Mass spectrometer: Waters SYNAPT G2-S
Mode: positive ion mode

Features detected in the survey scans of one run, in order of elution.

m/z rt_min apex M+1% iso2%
411.196 1.18 1.5e3 - -
242.102 1.18 1.3e3 - -
387.161 1.18 1.3e3 - -
226.107 1.18 1.2e3 - -
439.192 1.18 7.6e2 - -
283.074 1.18 7.1e2 - -
313.135 1.18 6.0e2 - -
234.112 1.18 5.8e2 - -
203.081 1.18 5.8e2 - -
319.106 1.18 5.4e2 - -
228.086 1.18 5.1e2 - -
339.121 1.18 4.9e2 - -
236.122 1.20 2.3e3 - -
284.110 1.20 1.6e3 - -
467.060 1.20 1.2e3 - -
230.101 1.20 1.1e3 - -
295.151 1.20 1.1e3 - -
252.086 1.20 9.9e2 - -
451.115 1.20 9.1e2 - -
427.192 1.20 7.3e2 - -
285.113 1.20 5.6e2 - -
251.064 1.20 5.0e2 - -
463.094 1.20 4.9e2 - -
225.088 1.20 4.7e2 - -
251.149 1.21 2.5e3 - -
120.055 1.21 2.1e3 - -
304.060 1.21 1.1e3 - -
285.132 1.21 9.9e2 - -
371.073 1.21 9.5e2 - -
156.083 1.21 9.2e2 - -
280.094 1.21 8.6e2 - -
327.177 1.21 8.2e2 - -
228.101 1.21 8.2e2 - -
192.086 1.21 7.5e2 - -
224.066 1.21 6.9e2 - -
479.070 1.21 6.0e2 - -
381.115 1.21 6.0e2 - -
250.107 1.21 5.8e2 - -
373.145 1.21 5.0e2 - -
276.085 1.21 4.5e2 - -
134.071 1.23 1.9e3 - -
358.146 1.23 1.3e3 - -
187.123 1.23 1.2e3 - -
155.101 1.23 8.9e2 - -
308.085 1.23 8.7e2 - -
437.100 1.23 7.9e2 - -
345.152 1.23 7.4e2 - -
282.108 1.23 6.8e2 - -
234.084 1.23 6.7e2 - -
275.125 1.23 6.6e2 - -
309.166 1.23 6.0e2 - -
261.123 1.23 5.5e2 - -
513.185 1.23 4.3e2 - -
175.110 1.23 4.3e2 - -
315.104 1.25 1.0e3 - -
427.171 1.25 1.0e3 - -
374.120 1.25 9.8e2 - -
359.167 1.25 6.6e2 - -
111.091 1.25 6.1e2 - -
472.100 1.25 6.0e2 - -
186.074 1.25 4.8e2 - -
267.077 1.27 1.5e3 - -
267.140 1.27 9.8e2 - -
272.112 1.27 9.7e2 - -
229.119 1.27 8.9e2 - -
417.117 1.27 8.8e2 - -
251.103 1.27 8.2e2 - -
269.136 1.27 6.5e2 - -
279.157 1.27 6.1e2 - -
195.149 1.27 6.0e2 - -
283.050 1.27 5.9e2 - -
343.135 1.27 5.4e2 - -
401.119 1.27 5.4e2 - -
232.116 1.27 4.9e2 - -
289.115 1.28 2.5e3 24 -
305.086 1.28 1.9e3 - -
458.091 1.28 1.1e3 - -
280.152 1.28 1.0e3 - -
297.167 1.28 8.5e2 - -
350.084 1.28 8.3e2 - -
306.093 1.28 7.0e2 - -
273.094 1.28 6.9e2 - -
265.122 1.28 6.6e2 - -
178.123 1.28 6.5e2 - -
322.019 1.28 5.7e2 - -
286.089 1.28 5.7e2 - -
267.119 1.28 5.4e2 - -
455.062 1.28 4.6e2 - -
292.119 1.28 4.6e2 - -
397.145 1.30 2.2e3 - -
248.126 1.30 2.1e3 - -
321.059 1.30 1.6e3 - -
230.138 1.30 1.6e3 - -
301.125 1.30 1.5e3 - -
282.117 1.30 1.5e3 - -
170.093 1.30 1.4e3 - -
293.135 1.30 1.3e3 - -
239.103 1.30 1.2e3 - -
123.079 1.30 1.1e3 - -
195.076 1.30 1.1e3 - -
226.068 1.30 1.1e3 - -
324.059 1.30 1.0e3 - -
303.140 1.30 9.7e2 - -
227.102 1.30 8.6e2 - -
284.091 1.30 8.3e2 - -
336.104 1.30 8.2e2 - -
152.081 1.30 8.2e2 - -
150.066 1.30 8.1e2 - -
256.117 1.30 8.0e2 - -
519.111 1.30 7.9e2 - -
267.133 1.30 7.8e2 - -
243.134 1.30 7.5e2 - -
325.119 1.30 6.8e2 - -
293.152 1.30 6.6e2 - -
324.121 1.30 6.3e2 - -
287.109 1.30 6.1e2 - -
221.091 1.30 5.6e2 - -
369.115 1.30 4.8e2 - -
275.099 1.30 4.3e2 - -
425.156 1.32 2.5e3 25 -
170.081 1.32 2.3e3 - -
329.156 1.32 1.9e3 - -
299.159 1.32 1.7e3 - -
197.103 1.32 1.3e3 - -
413.120 1.32 1.3e3 - -
249.133 1.32 1.2e3 - -
210.076 1.32 1.1e3 - -
198.075 1.32 1.1e3 - -
157.097 1.32 1.1e3 - -
131.089 1.32 8.2e2 - -
246.111 1.32 7.6e2 - -
168.077 1.32 7.6e2 - -
172.133 1.32 7.4e2 - -
321.167 1.32 6.5e2 - -
133.076 1.32 6.4e2 - -
315.139 1.32 5.3e2 - -
350.122 1.32 5.3e2 - -
249.124 1.32 4.9e2 - -
387.199 1.32 4.8e2 - -
309.131 1.32 4.8e2 - -
372.237 1.33 2.3e3 - -
310.077 1.33 2.3e3 - -
122.024 1.33 2.0e3 - -
246.022 1.33 1.8e3 - -
257.113 1.33 1.6e3 - -
272.093 1.33 1.4e3 - -
212.103 1.33 1.4e3 - -
186.088 1.33 1.4e3 - -
173.092 1.33 1.4e3 - -
249.069 1.33 1.3e3 - -
138.054 1.33 1.2e3 - -
245.128 1.33 9.9e2 - -
309.148 1.33 9.3e2 - -
216.064 1.33 8.6e2 - -
459.086 1.33 8.3e2 - -
270.096 1.33 8.2e2 - -
301.212 1.33 8.1e2 - -
219.115 1.33 7.7e2 - -
175.123 1.33 7.7e2 - -
279.093 1.33 7.6e2 - -
200.091 1.33 7.5e2 - -
260.185 1.33 7.4e2 - -
327.192 1.33 7.3e2 - -
119.035 1.33 7.2e2 - -
176.107 1.33 7.1e2 - -
306.130 1.33 7.0e2 - -
134.026 1.33 6.8e2 - -
148.112 1.33 6.5e2 - -
471.085 1.33 6.4e2 - -
148.097 1.33 6.2e2 - -
111.044 1.33 6.1e2 - -
310.127 1.33 5.4e2 - -
254.139 1.33 5.4e2 - -
147.117 1.33 4.9e2 - -
206.153 1.33 4.7e2 - -
144.081 1.35 2.2e3 - -
172.096 1.35 1.4e3 - -
287.145 1.35 1.3e3 - -
283.103 1.35 8.3e2 - -
219.112 1.35 7.5e2 - -
279.169 1.35 7.4e2 - -
154.061 1.35 7.2e2 - -
213.106 1.35 7.2e2 - -
216.102 1.35 6.7e2 - -
227.145 1.35 6.1e2 - -
220.134 1.35 5.9e2 - -
112.039 1.35 5.8e2 - -
332.115 1.35 5.4e2 - -
222.113 1.35 4.7e2 - -
445.111 1.38 1.8e3 25 -
269.080 1.38 9.6e2 - -
305.302 1.38 8.6e2 - -
127.123 1.38 7.2e2 - -
159.008 1.38 7.2e2 - -
207.149 1.38 6.9e2 - -
223.143 1.38 6.0e2 - -
167.125 1.38 5.3e2 - -
223.091 1.38 4.6e2 - -
151.122 1.40 1.9e3 - -
143.081 1.40 1.3e3 - -
